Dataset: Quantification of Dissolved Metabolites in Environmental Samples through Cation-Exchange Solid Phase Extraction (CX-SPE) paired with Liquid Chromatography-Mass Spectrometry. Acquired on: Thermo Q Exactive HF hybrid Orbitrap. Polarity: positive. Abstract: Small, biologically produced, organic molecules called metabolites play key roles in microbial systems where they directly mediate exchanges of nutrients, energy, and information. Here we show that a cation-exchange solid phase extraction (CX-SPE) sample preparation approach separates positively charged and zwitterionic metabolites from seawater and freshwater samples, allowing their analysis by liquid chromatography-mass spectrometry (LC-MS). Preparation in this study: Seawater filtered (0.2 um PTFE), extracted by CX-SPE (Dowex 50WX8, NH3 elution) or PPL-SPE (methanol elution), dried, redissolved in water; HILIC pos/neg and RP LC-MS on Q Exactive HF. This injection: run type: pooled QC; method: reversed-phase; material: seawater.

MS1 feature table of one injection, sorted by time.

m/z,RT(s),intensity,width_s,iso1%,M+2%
272.092,62,1.0e5,2,-,-
246.965,62,1.0e5,3,-,-
439.048,62,8.2e4,2,-,-
304.007,62,7.2e4,2,-,-
291.070,62,6.8e4,1,-,-
122.037,62,6.4e4,2,-,-
212.023,62,6.2e4,5,-,-
237.055,62,5.7e4,3,-,-
224.494,62,5.3e4,3,-,-
203.013,62,5.3e4,3,-,-
185.559,62,5.1e4,9,-,-
314.950,62,5.1e4,3,-,-
104.026,62,4.9e4,1,-,-
172.133,62,4.8e4,3,-,-
109.065,62,4.5e4,5,-,-
429.943,62,4.5e4,1,-,-
164.107,62,4.4e4,2,-,-
151.075,63,3.8e5,2,-,-
269.102,63,1.9e5,2,-,-
363.160,63,8.8e4,2,-,-
294.101,63,6.1e4,2,-,-
481.187,63,6.0e4,1,-,-
190.071,63,5.5e4,3,-,-
137.071,63,1.1e5,3,-,-
119.031,63,8.1e4,3,-,-
137.065,63,7.6e4,2,-,-
99.045,63,2.5e5,3,-,-
196.028,63,1.9e5,2,-,-
128.036,63,1.0e5,6,-,-
173.012,63,9.3e4,2,-,-
116.529,63,8.0e4,8,-,-
113.024,63,6.7e4,3,-,-
191.023,63,5.8e4,12,-,-
398.022,63,5.2e4,1,-,-
140.021,64,5.1e4,17,-,-
144.066,64,5.1e4,4,-,-
177.034,64,4.7e4,1,-,-
263.070,64,3.4e5,3,-,-
152.071,64,2.7e5,3,-,-
279.075,64,1.4e5,2,-,-
